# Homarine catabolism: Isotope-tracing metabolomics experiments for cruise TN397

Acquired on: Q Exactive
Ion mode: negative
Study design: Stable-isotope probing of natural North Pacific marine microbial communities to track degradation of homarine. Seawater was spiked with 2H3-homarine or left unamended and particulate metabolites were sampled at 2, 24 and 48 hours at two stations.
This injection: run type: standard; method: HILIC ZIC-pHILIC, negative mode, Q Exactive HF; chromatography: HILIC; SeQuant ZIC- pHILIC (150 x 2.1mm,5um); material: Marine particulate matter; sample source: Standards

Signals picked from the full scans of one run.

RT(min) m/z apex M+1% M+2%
6.37 114.019 1.4e5 - -
6.37 94.040 1.4e5 - -
6.37 190.073 1.2e5 - -
6.37 101.077 1.1e5 - -
6.37 95.060 9.3e4 - -
6.39 103.095 2.7e5 - -
6.39 103.020 2.5e5 - -
6.39 184.062 1.3e5 - -
6.39 174.078 1.1e5 - -
6.39 72.008 9.3e4 - -
6.39 226.941 9.0e4 - -
6.40 61.115 3.5e5 - -
6.40 138.066 2.9e5 - -
6.40 61.998 2.0e5 - -
6.40 61.003 1.9e5 - -
6.40 103.309 1.4e5 - -
6.42 171.067 4.2e5 - -
6.42 90.009 3.9e5 - -
6.42 158.046 1.7e5 - -
6.42 213.089 1.4e5 - -
6.42 200.094 1.2e5 - -
6.42 202.073 1.2e5 - -
6.42 133.059 1.1e5 - -
6.42 185.083 1.0e5 - -
6.44 112.022 4.5e5 - -
6.44 107.024 4.1e5 - -
6.44 98.024 3.5e5 - -
6.44 113.035 2.2e5 - -
6.44 137.035 1.8e5 - -
6.44 151.062 1.6e5 - -
6.44 111.936 1.1e5 - -
6.44 138.030 1.1e5 - -
6.44 87.019 1.1e5 - -
6.45 101.005 1.1e5 - -
6.45 122.071 1.1e5 - -
6.47 256.236 1.8e5 - -
6.48 103.059 1.9e5 - -
6.48 168.049 1.7e5 - -
6.48 101.042 7.5e4 - -
6.50 103.093 2.8e5 - -
6.50 61.036 1.4e5 - -
6.51 101.042 7.6e4 - -
6.53 198.078 1.3e5 - -
6.54 123.067 1.7e5 - -
6.54 199.170 8.0e4 - -
6.54 82.960 6.6e4 - -
6.56 136.948 1.3e5 - -
6.56 103.014 6.6e4 - -
6.57 226.938 5.8e4 - -
6.60 173.046 7.0e4 - -
6.60 100.003 4.7e4 - -
6.62 222.970 5.7e4 - -
6.62 171.138 5.4e4 - -
6.63 136.941 5.6e4 - -
6.65 146.071 4.0e5 - -
6.66 117.091 6.3e4 - -
6.68 278.125 8.0e4 - -
6.68 194.905 5.7e4 - -
6.69 239.113 3.4e4 - -
6.71 98.035 2.0e5 - -
6.71 94.004 1.8e5 - -
6.71 116.034 1.6e5 - -
6.71 72.992 1.2e5 - -
6.71 137.046 1.2e5 - -
6.71 68.024 1.1e5 - -
6.71 109.051 9.7e4 - -
6.71 164.046 9.6e4 - -
6.71 114.935 9.4e4 - -
6.71 84.044 9.3e4 - -
6.71 83.043 7.0e4 - -
6.71 101.042 6.8e4 - -
6.71 289.093 4.0e4 - -
6.72 147.048 8.1e4 - -
6.74 140.046 1.6e5 - -
6.74 152.046 1.3e5 - -
6.74 112.039 1.1e5 - -
6.74 125.071 7.5e4 - -
6.74 154.061 7.3e4 - -
6.74 201.078 6.0e4 - -
6.75 100.039 4.9e5 - -
6.75 150.066 4.5e5 - -
6.75 147.067 4.4e5 - -
6.75 97.040 4.0e5 - -
6.75 108.019 4.0e5 - -
6.75 108.056 3.9e5 - -
6.75 90.009 3.9e5 - -
6.75 138.066 3.3e5 - -
6.75 84.019 3.1e5 - -
6.75 134.071 2.9e5 - -
6.75 135.067 2.9e5 - -
6.75 162.067 2.8e5 - -
6.75 112.051 2.8e5 - -
6.75 160.062 2.5e5 - -
6.75 175.062 2.4e5 - -
6.75 207.088 2.4e5 - -
6.75 189.078 2.4e5 - -
6.75 173.083 2.3e5 - -
6.75 140.071 2.3e5 - -
6.75 125.035 2.2e5 - -
6.75 144.056 2.0e5 - -
